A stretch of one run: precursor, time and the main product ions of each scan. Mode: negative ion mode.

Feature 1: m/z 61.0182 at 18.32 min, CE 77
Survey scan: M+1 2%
[60.9933, 1] / [61.0182, 100]

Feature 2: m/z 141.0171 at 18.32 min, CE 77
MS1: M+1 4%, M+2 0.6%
[59.0140, 100]

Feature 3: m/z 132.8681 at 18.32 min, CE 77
[65.0145, 4] / [71.0141, 7] / [115.0044, 12] / [132.8682, 100]

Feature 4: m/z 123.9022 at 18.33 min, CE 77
[41.0146, 16] / [50.0793, 9] / [52.0116, 8] / [123.9023, 100]

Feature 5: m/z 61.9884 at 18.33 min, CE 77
[45.9935, 7] / [61.9885, 100]

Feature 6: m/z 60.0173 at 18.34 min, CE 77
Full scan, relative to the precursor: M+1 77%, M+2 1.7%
[60.0173, 100]

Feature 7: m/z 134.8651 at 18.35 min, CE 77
[61.9184, 4] / [66.0686, 5] / [88.0764, 4] / [99.9261, 16] / [134.8658, 100]

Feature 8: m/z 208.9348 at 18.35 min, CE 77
[48.9503, 78] / [77.5422, 82] / [159.6415, 100]

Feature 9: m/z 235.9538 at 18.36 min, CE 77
[75.0662, 100] / [126.8804, 88] / [175.8039, 80] / [176.1224, 86] / [177.0925, 91]

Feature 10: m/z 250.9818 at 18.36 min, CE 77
[51.2211, 98] / [59.8471, 100]

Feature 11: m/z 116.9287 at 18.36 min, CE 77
[55.9704, 1] / [58.0651, 1] / [99.9260, 33] / [116.9288, 100]

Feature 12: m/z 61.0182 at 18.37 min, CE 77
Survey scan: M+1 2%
[60.9934, 1] / [61.0182, 100]

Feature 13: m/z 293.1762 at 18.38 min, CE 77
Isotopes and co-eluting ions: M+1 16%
[62.0536, 5] / [71.0139, 5] / [192.1140, 5] / [220.1468, 53] / [221.1550, 100] / [236.1056, 61] / [274.8808, 7] / [293.1804, 6]

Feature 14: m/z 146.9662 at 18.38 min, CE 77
[45.9935, 4] / [56.9851, 4] / [58.9850, 4] / [61.9885, 100]

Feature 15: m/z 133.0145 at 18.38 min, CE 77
[115.0038, 100] / [133.0148, 45]

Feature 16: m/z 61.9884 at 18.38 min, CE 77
[45.9935, 6] / [61.9885, 100]

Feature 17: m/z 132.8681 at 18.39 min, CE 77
[41.0037, 4] / [53.9949, 4] / [71.0142, 7] / [115.0043, 14] / [132.8681, 100]

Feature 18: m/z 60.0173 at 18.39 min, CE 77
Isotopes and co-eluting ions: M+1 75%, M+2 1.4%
[59.9855, 1] / [60.0173, 100]

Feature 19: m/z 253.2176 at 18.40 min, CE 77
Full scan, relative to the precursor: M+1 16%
[66.9277, 18] / [253.2173, 100]

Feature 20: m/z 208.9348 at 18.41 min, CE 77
[46.8715, 88] / [50.8792, 96] / [56.2327, 83] / [62.6707, 100] / [66.9591, 95] / [97.0184, 87] / [99.5371, 92] / [107.6261, 91]

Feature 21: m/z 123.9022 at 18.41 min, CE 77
[41.0146, 26] / [65.0152, 11] / [79.9382, 12] / [82.0415, 12] / [123.9024, 100]

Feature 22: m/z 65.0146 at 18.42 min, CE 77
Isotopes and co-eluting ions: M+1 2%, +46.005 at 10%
[52.8596, 2] / [65.0147, 100]

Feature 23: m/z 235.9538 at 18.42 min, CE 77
[50.0610, 83] / [61.9885, 86] / [70.4626, 96] / [155.3999, 93] / [156.6906, 82] / [181.4643, 100]

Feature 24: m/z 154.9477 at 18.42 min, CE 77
[76.9702, 26] / [154.9476, 100]

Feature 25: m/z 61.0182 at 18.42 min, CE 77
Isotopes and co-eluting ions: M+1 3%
[60.9933, 1] / [61.0182, 100]

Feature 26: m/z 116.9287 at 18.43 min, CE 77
[53.6348, 1] / [57.7536, 1] / [61.8925, 1] / [66.5553, 1] / [67.1589, 1] / [96.2476, 1] / [99.9260, 32] / [116.9288, 100]

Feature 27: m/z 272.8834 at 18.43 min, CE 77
[71.5580, 3] / [99.9259, 37] / [107.7469, 3] / [116.9287, 100] / [272.8847, 7]

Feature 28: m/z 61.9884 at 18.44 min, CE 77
[45.9935, 7] / [61.9885, 100]

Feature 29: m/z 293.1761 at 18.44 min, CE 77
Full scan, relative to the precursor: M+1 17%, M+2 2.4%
[71.0137, 5] / [96.9600, 5] / [192.1169, 4] / [220.1472, 52] / [221.1548, 100] / [221.1822, 4] / [236.1054, 82] / [274.8819, 5] / [293.1798, 5]

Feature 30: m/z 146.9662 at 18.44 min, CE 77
[45.9936, 7] / [53.0676, 4] / [61.9885, 100] / [108.1362, 4]

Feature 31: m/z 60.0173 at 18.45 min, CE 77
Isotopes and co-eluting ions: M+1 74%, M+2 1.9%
[59.9855, 1] / [60.0173, 100]

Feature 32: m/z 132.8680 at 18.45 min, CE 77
[65.0147, 4] / [71.0139, 7] / [115.0041, 10] / [132.8681, 100]

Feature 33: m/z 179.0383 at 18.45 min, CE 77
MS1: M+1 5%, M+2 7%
[44.4819, 87] / [48.3873, 100] / [56.3127, 79] / [56.5367, 75] / [59.9482, 78] / [84.6167, 77]

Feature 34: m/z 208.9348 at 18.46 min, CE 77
[59.1202, 94] / [91.8462, 100] / [123.0120, 90] / [177.1679, 98]

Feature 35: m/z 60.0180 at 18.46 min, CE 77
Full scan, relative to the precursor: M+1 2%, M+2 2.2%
[59.0140, 1] / [59.9855, 1] / [60.0173, 100]

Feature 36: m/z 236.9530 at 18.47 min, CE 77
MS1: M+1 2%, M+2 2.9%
[73.8946, 2] / [89.9942, 3] / [99.9259, 35] / [100.9339, 6] / [116.9287, 100] / [125.1340, 2] / [159.8957, 3] / [162.9167, 6]

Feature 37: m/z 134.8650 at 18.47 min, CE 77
[41.1363, 4] / [99.9259, 21] / [134.8657, 100]

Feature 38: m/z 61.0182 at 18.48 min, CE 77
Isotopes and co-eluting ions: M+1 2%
[60.9931, 1] / [61.0182, 100]

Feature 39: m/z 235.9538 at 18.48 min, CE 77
[55.0757, 73] / [80.9293, 68] / [81.0501, 68] / [122.0421, 74] / [177.0926, 81] / [192.1160, 100]

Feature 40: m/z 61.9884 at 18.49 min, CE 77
[45.9935, 6] / [61.9885, 100]

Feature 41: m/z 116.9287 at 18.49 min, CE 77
[85.3626, 1] / [92.0603, 1] / [95.5868, 1] / [99.9260, 39] / [116.9287, 100]

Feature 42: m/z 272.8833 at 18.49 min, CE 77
[64.4842, 3] / [99.9262, 32] / [116.9288, 100] / [272.8838, 7]

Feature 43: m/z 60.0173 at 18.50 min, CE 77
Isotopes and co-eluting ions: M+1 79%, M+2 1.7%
[59.9855, 1] / [60.0173, 100]

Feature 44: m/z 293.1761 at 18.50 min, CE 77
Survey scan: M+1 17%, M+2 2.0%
[71.0142, 5] / [78.9344, 3] / [96.9609, 3] / [117.1547, 3] / [192.1157, 5] / [220.1470, 50] / [221.1552, 100] / [236.1056, 63] / [274.8811, 8] / [293.1785, 7]

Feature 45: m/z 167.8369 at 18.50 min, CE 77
[63.9954, 4] / [132.8681, 100] / [139.1698, 5] / [167.8368, 10]

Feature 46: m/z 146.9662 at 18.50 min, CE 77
[45.5859, 4] / [45.9936, 5] / [50.5569, 5] / [51.4520, 5] / [61.3858, 4] / [61.9885, 100] / [64.7437, 4] / [65.2800, 4]

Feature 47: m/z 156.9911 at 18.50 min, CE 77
[59.0140, 100] / [154.8405, 20]

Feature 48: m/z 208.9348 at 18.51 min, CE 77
[47.4032, 76] / [53.0016, 72] / [53.2208, 79] / [55.6030, 82] / [59.7466, 82] / [60.3107, 99] / [61.4177, 84] / [88.7904, 100] / [109.8519, 93]

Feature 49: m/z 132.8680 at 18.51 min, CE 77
[115.0038, 7] / [132.8681, 100]

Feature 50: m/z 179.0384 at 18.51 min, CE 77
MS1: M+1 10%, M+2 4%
[44.8018, 84] / [51.9055, 100] / [60.7632, 94] / [63.0025, 88] / [113.6376, 87]

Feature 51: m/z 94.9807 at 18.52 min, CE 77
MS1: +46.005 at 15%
[76.9702, 100] / [94.9806, 42]

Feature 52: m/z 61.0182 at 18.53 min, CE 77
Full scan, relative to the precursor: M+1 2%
[60.9932, 1] / [61.0182, 100]

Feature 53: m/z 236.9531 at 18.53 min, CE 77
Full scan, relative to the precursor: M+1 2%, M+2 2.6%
[76.9706, 4] / [99.9261, 33] / [100.9339, 8] / [116.9288, 100] / [162.9161, 5] / [177.9025, 4]

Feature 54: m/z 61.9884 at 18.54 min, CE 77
[45.9935, 7] / [61.9885, 100]

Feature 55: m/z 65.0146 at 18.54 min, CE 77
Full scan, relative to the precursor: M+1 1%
[64.0069, 3] / [65.0146, 100]

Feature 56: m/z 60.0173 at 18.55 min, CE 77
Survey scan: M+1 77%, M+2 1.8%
[59.9855, 1] / [60.0173, 100]

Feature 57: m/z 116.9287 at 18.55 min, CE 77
[43.9098, 1] / [74.9711, 1] / [99.9260, 41] / [116.9288, 100]

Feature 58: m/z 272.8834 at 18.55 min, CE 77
[65.9442, 4] / [99.9260, 43] / [116.9287, 100] / [118.9375, 4] / [254.8723, 4] / [272.8846, 10]

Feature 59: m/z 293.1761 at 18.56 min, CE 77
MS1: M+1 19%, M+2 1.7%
[63.9296, 3] / [71.0143, 8] / [96.9604, 7] / [192.1154, 10] / [220.1470, 52] / [221.1551, 100] / [236.1060, 58] / [252.1162, 3] / [274.8829, 5]

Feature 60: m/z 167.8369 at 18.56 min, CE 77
[41.2695, 4] / [60.5399, 4] / [82.8215, 4] / [92.2430, 4] / [110.0437, 4] / [132.8682, 100] / [167.8372, 9]

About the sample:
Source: Escherichia coli
Instrument: Thermo Orbitrap Exploris 240
Strain: clinical isolate
Dose: 4x MIC
Time: 4 h
Material: bacterial cell pellet
Data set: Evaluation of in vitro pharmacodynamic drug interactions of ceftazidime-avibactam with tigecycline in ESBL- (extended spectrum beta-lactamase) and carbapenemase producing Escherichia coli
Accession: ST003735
